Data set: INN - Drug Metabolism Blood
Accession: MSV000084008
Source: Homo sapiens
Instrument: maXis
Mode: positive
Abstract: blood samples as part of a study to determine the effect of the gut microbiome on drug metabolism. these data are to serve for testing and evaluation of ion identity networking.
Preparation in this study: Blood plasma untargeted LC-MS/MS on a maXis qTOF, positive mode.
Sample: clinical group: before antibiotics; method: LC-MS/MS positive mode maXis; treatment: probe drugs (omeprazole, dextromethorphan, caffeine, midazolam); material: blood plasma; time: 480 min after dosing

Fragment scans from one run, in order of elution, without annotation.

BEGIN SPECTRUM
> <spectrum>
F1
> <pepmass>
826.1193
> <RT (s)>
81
118.0656	84
188.0714	245
196.7961	66
203.0577	165
205.1033	329
206.1066	104
221.9343	75
227.0266	107
249.0602	182
328.9578	92
414.9942	141
429.0555	81
445.9384	69
494.0010	92
579.0612	58
601.1427	55
622.0269	999
644.0144	468
644.9886	58
650.8454	52
673.9243	66
718.4312	81
723.4108	84
723.9935	55
734.8660	84
759.8655	58
END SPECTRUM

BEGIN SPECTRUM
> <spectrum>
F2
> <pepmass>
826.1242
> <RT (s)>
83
170.0606	58
188.0651	74
201.0879	85
203.0554	95
205.0979	185
249.0691	159
356.9744	82
395.0995	66
441.1288	87
464.9581	48
477.9873	85
547.1248	48
572.9429	53
621.8941	69
622.0302	999
622.1239	42
623.0532	130
624.0410	140
644.0157	296
647.8615	61
650.3112	55
708.0107	55
713.9669	69
732.8301	69
739.9565	74
758.7289	87
781.7348	85
793.6210	100
812.0543	74
END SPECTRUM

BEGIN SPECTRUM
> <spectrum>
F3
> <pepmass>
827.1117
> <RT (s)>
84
188.0709	218
189.0776	60
203.0577	161
205.0992	217
326.9571	37
536.9923	42
540.0024	59
622.0272	999
623.0364	146
623.8867	35
624.0238	47
642.7856	52
643.9368	59
644.0170	153
645.0158	29
647.0739	40
672.7912	60
675.0358	37
700.7296	54
701.1872	32
708.9217	65
714.0114	65
717.8313	29
746.9277	37
750.8031	37
774.8179	34
781.1405	59
782.4626	57
END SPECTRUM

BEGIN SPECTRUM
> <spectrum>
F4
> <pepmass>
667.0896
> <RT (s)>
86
186.9685	83
249.0639	178
290.9940	100
332.9336	114
349.9667	64
416.7651	89
435.9907	61
464.0524	53
505.0138	64
580.8347	95
586.5353	61
600.0749	67
604.9678	64
622.0240	999
623.0439	367
625.0277	67
630.3345	142
END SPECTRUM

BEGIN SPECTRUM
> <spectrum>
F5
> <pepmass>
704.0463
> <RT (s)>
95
249.9701	87
288.9230	125
399.7134	59
428.8179	84
513.8646	78
522.8141	81
526.1586	97
618.8543	81
621.0040	75
644.0152	999
645.0309	206
646.9553	53
END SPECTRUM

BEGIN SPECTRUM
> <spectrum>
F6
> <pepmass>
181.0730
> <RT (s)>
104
124.0519	90
141.9607	136
181.0748	999
END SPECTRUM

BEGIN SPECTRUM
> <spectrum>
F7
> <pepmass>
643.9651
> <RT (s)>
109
175.0318	787
356.7948	878
362.8087	666
434.8427	969
440.9624	636
457.9582	545
471.9207	696
472.8810	908
477.0651	999
544.9625	575
545.9896	575
553.7941	636
576.9462	878
582.8983	757
584.6920	545
592.2908	878
603.8686	666
END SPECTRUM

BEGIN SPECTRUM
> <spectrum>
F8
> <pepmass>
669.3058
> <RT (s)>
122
104.0537	123
130.1078	87
177.0481	84
248.9124	126
254.9316	108
272.8947	81
351.9620	84
374.9136	66
378.9582	153
381.1687	141
413.9826	96
420.9428	81
422.9180	78
453.8564	75
479.0090	102
493.9979	90
495.7862	114
522.7479	283
526.9126	69
534.0231	51
540.0225	72
554.9793	84
590.7916	66
606.0403	78
606.2870	184
618.3838	96
619.5488	57
621.0813	60
621.9779	274
622.0325	999
623.0372	129
624.0418	81
646.2813	93
667.0007	69
END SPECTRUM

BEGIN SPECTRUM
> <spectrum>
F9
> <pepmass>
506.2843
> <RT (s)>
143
86.0959	104
130.0701	122
159.0929	292
175.1218	79
199.1769	88
246.1155	91
275.1558	101
303.1663	104
355.0955	119
362.8746	129
373.1591	101
377.2083	88
378.1732	116
398.2401	94
401.2393	101
401.2912	251
411.2681	101
422.8440	88
445.2804	129
446.9465	110
450.2599	88
456.7698	110
459.9135	107
463.2820	79
466.7335	132
467.2289	113
485.9270	91
486.0219	113
488.2758	201
497.5212	122
502.5381	132
503.5887	97
506.2862	999
END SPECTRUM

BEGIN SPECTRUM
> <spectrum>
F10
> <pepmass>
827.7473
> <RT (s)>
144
203.0521	440
213.1078	440
240.1327	999
258.1060	453
341.0165	546
425.9141	426
450.1906	426
454.2675	520
492.2613	573
492.8025	400
498.9052	413
544.2305	613
585.2568	440
602.2811	426
627.6586	426
643.9960	560
645.0181	733
656.3592	600
658.9670	480
688.8745	466
704.6364	440
705.4926	506
714.0070	520
724.8666	546
738.6879	493
741.3903	480
750.0757	413
762.8102	480
787.0073	480
798.4246	573
819.2045	520
824.9121	666
825.0804	586
825.2466	560
825.4540	400
825.5684	586
END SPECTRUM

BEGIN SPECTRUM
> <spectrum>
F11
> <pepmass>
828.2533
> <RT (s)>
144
129.1033	212
141.0662	130
203.0584	177
314.1792	134
323.1684	142
355.1508	146
358.6820	146
461.9104	142
523.2040	193
543.2784	130
585.4053	110
644.0043	150
645.0266	224
655.7576	146
657.6479	122
680.8425	205
681.5566	130
740.8020	150
745.3805	157
745.8771	118
746.1332	142
765.3992	114
769.7980	150
773.9122	146
774.1436	165
782.6657	114
789.0383	150
794.6441	122
804.3299	279
805.5759	157
806.9131	161
826.6726	189
828.2583	999
END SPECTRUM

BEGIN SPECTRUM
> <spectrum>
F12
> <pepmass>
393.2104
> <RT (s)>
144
113.1312	72
130.1105	91
133.0533	117
222.8597	66
257.9526	91
272.0506	113
275.8811	95
303.1778	123
312.8840	66
314.8680	98
331.0576	142
333.0264	57
352.7953	82
353.1545	95
362.9221	120
367.8560	132
386.8388	76
391.1165	85
393.2140	999
END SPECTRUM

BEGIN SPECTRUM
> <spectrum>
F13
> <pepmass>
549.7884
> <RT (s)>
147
110.0704	229
111.0732	89
141.0682	74
159.0866	74
169.0770	160
175.1223	182
201.1204	62
271.1756	69
288.1145	69
288.2043	66
288.9244	98
293.0226	59
296.1448	160
297.1544	106
306.1217	148
314.9958	57
315.9712	69
318.8989	84
324.1392	167
335.8357	64
372.8410	54
385.1576	62
400.8463	59
401.1155	62
446.1197	81
451.0725	74
457.1877	69
468.2514	81
469.8896	69
472.2910	76
474.0066	106
474.8220	81
476.2851	93
484.9471	84
488.3187	111
549.7877	999
END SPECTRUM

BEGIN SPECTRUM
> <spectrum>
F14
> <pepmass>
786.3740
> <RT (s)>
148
130.0852	108
195.0865	104
218.0887	114
240.1121	88
247.0661	111
270.9774	88
311.1292	85
337.1525	193
450.9757	88
568.1428	95
568.8195	225
573.1607	101
583.2809	137
599.1765	98
606.9995	95
608.9600	85
609.0204	131
611.2441	91
623.8335	91
635.9886	118
652.9230	95
655.9689	114
658.9872	108
672.8071	85
717.3191	108
720.8044	101
723.9711	98
735.5866	147
744.3974	186
744.8835	95
745.3874	114
749.8962	91
774.3185	111
776.9205	124
784.2951	196
786.3762	999
END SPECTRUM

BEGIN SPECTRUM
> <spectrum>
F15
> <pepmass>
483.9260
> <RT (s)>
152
86.0974	999
87.0993	193
127.0506	119
132.0901	87
205.1003	93
220.8663	100
298.1325	87
305.2476	116
318.0036	93
320.9007	87
389.1593	132
395.2178	74
416.9254	81
461.2255	68
463.0684	87
480.7380	248
481.2584	516
482.2594	129
END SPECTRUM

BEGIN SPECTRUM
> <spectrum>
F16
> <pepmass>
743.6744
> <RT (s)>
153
128.1075	151
174.1341	168
186.0778	151
207.1102	138
214.1265	155
230.0912	160
270.1781	206
297.1264	147
312.1174	147
324.0841	147
329.0534	147
367.8314	143
381.1367	147
394.2268	143
420.2172	181
421.1503	172
492.2783	147
497.1912	176
505.2827	181
595.2014	164
606.7497	155
633.4130	260
644.0106	206
664.0542	143
665.4114	143
693.9813	164
699.3365	155
719.9937	151
720.4125	218
732.8589	155
737.6463	206
738.3334	390
743.6696	999
END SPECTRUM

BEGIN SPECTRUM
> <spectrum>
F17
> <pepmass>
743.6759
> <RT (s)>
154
172.0595	77
214.1221	98
240.1424	73
268.0560	80
303.0620	60
337.1551	123
352.1145	60
364.1747	60
449.1627	70
453.1359	67
480.1681	70
497.2066	83
504.7693	80
505.2816	128
533.9383	60
572.2434	62
573.2903	62
599.7742	65
610.9359	62
643.2795	65
643.6308	68
644.0073	72
644.0519	65
648.3258	60
678.6516	88
680.3470	168
680.8494	112
687.6556	68
702.0453	70
737.6790	207
737.9890	85
738.3331	80
738.6679	158
741.3074	80
743.6735	999
END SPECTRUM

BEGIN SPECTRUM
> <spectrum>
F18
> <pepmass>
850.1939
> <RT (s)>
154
84.0460	105
126.0572	158
156.0878	108
182.0446	94
185.0447	117
196.0593	91
201.1204	117
204.0852	220
256.0913	108
274.0917	999
292.1071	527
344.9906	105
395.1938	103
400.2559	138
515.7670	91
568.9897	164
616.8580	108
622.3685	100
684.9333	91
712.2879	138
722.9046	94
723.2047	97
727.1955	103
732.1489	97
736.6544	103
736.9006	185
737.3963	226
742.9233	123
753.4464	105
772.1003	108
777.1742	120
785.8792	100
808.1297	100
END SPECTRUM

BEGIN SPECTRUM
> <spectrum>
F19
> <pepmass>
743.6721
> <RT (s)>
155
155.1952	165
231.0749	118
276.1037	124
300.0833	108
331.1211	172
338.1552	114
354.1832	239
427.1479	111
451.0009	121
481.1848	108
497.2090	148
505.2961	141
518.2687	145
578.3025	192
578.7993	209
604.9280	124
654.9688	141
657.2167	111
680.3577	252
680.8801	124
702.9246	111
703.6589	118
732.3295	141
732.6600	145
737.6600	249
738.0187	182
738.3801	141
743.6695	999
END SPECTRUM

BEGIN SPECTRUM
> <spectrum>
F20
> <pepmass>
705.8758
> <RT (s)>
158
137.0656	96
138.0604	114
173.1253	78
204.0919	93
294.1794	112
295.9940	101
300.2067	99
325.2196	223
365.0028	86
366.8873	114
382.7922	80
409.2711	88
418.8234	73
420.7191	83
428.2296	91
464.8250	93
491.2800	99
491.7766	75
504.3060	104
525.3080	88
525.3439	104
594.9700	109
595.3333	96
631.3874	140
631.8699	70
643.9396	91
644.0134	999
645.0037	189
658.2397	73
668.7756	88
685.6241	119
687.9434	112
698.8903	75
703.9225	88
704.0243	112
705.8793	174
END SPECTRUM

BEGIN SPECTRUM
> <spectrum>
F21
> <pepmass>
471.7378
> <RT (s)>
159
86.0973	999
87.1009	75
110.0727	32
132.1033	657
133.1052	48
158.0898	51
170.0602	34
201.1262	43
220.9490	45
230.0946	36
234.1303	36
245.1869	69
246.0954	43
246.1944	100
251.1351	34
276.1263	43
292.1569	39
296.1513	134
306.1207	96
309.0033	41
317.1373	53
320.9816	45
324.1060	33
324.1463	107
325.1502	79
340.6572	39
349.6544	68
350.6609	47
383.1881	74
392.1877	51
393.1698	45
397.1901	109
453.1876	40
454.1842	33
456.1627	31
465.2272	48
END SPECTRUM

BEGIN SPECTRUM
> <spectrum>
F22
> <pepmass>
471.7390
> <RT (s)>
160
86.0969	999
87.1044	63
131.0866	46
132.1023	903
159.0961	128
160.0921	57
245.1896	163
257.9803	47
288.1219	46
296.1515	122
296.1927	46
306.1236	46
307.1293	80
320.1983	69
324.1211	57
324.1465	182
325.1526	102
333.2247	49
335.6610	66
345.1652	53
349.1437	85
349.6511	57
350.1554	116
351.6524	52
383.1877	53
392.1990	86
393.0066	49
397.1894	179
397.6837	47
404.1960	47
406.1879	100
409.2432	57
413.0303	65
434.4110	52
444.8663	75
462.7332	158
END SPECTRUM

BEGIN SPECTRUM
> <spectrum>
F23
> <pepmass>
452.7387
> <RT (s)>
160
117.8924	103
120.0817	75
166.0861	95
185.0948	86
186.0968	100
200.9737	75
202.9469	66
212.1507	80
216.1217	95
217.1398	112
244.9884	98
259.1479	106
263.1432	999
264.1415	75
265.1426	80
278.9785	112
290.8842	63
308.1736	115
313.1720	98
321.6822	218
329.0458	77
332.9397	69
338.9801	89
339.7927	83
350.1766	195
354.1240	89
369.3237	69
370.2021	92
370.6932	69
373.0090	100
380.2442	63
408.2419	92
425.2795	69
430.2480	95
431.9273	92
452.7388	319
END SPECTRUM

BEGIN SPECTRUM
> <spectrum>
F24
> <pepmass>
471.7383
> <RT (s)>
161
86.0986	999
132.1024	282
133.1066	77
158.0902	77
159.0919	54
165.0791	91
173.1268	56
181.0734	65
232.9565	63
245.1902	56
267.0851	89
289.1366	70
296.1529	121
297.1543	147
306.1123	161
306.9230	63
316.1333	140
325.3942	77
332.7563	75
338.1040	70
350.8966	72
358.0117	93
375.9899	75
378.0153	100
378.7672	63
392.2125	112
396.4744	114
397.1880	84
408.1481	61
419.3167	82
435.1628	93
438.6851	65
453.2030	110
454.1934	82
457.2033	68
462.7312	84
END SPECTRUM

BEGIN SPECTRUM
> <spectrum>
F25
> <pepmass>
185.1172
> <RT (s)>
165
114.9604	102
119.9840	85
127.0980	67
127.9786	47
143.9611	245
145.9527	70
160.8603	55
161.9658	102
163.1188	162
163.9434	170
181.1326	87
181.9516	242
185.1170	999
END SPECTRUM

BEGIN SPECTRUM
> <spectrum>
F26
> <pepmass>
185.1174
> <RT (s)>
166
101.9542	67
116.9967	59
127.9761	61
128.9518	147
143.9604	82
144.9912	72
145.9322	202
156.9612	100
161.9651	53
163.1173	423
163.9229	74
163.9428	88
166.1084	82
171.9715	35
181.1303	55
182.1370	102
185.1164	999
END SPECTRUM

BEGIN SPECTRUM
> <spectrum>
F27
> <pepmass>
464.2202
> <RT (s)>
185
87.0450	29
127.8869	16
149.0757	16
184.1108	16
203.0695	24
209.1053	39
211.1707	19
224.1309	18
228.0384	19
238.1089	18
253.1381	21
254.1087	16
255.1108	18
288.1171	21
288.1577	48
289.1127	20
289.1675	40
290.1624	24
297.1243	263
298.1311	33
299.1279	35
317.2052	18
325.2771	24
330.1583	39
354.9737	29
359.1404	16
375.8580	19
389.2686	16
390.1829	36
404.1962	20
420.0057	17
422.3550	18
438.8221	21
442.8711	16
447.2335	34
464.2208	999
END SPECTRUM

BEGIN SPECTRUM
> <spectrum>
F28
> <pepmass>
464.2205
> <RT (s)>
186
134.0995	7
141.0212	13
195.0957	7
211.1220	9
219.9083	9
227.1265	10
234.1251	10
240.1250	12
241.0983	7
253.1976	20
267.1137	14
269.1293	23
270.1179	7
271.2118	8
273.1276	11
279.1123	13
285.1279	10
288.1593	28
289.1551	8
297.1263	276
298.1006	8
298.1269	25
299.1414	17
300.1509	7
311.1427	11
330.1621	12
332.1663	14
344.1753	13
346.1867	14
347.1820	14
404.2005	37
405.1974	19
408.9119	8
413.1752	9
447.2375	8
464.2186	999
END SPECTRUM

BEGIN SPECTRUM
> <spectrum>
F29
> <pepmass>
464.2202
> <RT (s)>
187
143.0567	19
170.0862	15
171.1042	12
180.1019	21
204.0651	16
211.1328	26
226.1063	15
232.1430	17
238.1156	26
246.1481	14
259.0817	13
267.2751	17
268.2282	17
280.2873	16
288.1656	94
289.1545	18
289.7989	23
290.8118	13
297.1243	268
298.1266	39
299.1336	25
302.1313	15
331.1744	15
332.1779	27
347.2125	15
354.9711	15
387.1872	13
390.1866	15
392.1953	18
401.8330	14
404.1856	14
408.7172	15
443.2234	15
447.2341	16
462.1822	15
464.2205	999
END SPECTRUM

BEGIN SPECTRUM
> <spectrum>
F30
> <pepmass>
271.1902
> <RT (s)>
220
87.0443	65
149.0576	47
153.9511	65
212.1591	65
227.2269	93
229.0019	73
230.8954	42
255.1602	51
256.2688	77
268.8890	65
271.1909	999
END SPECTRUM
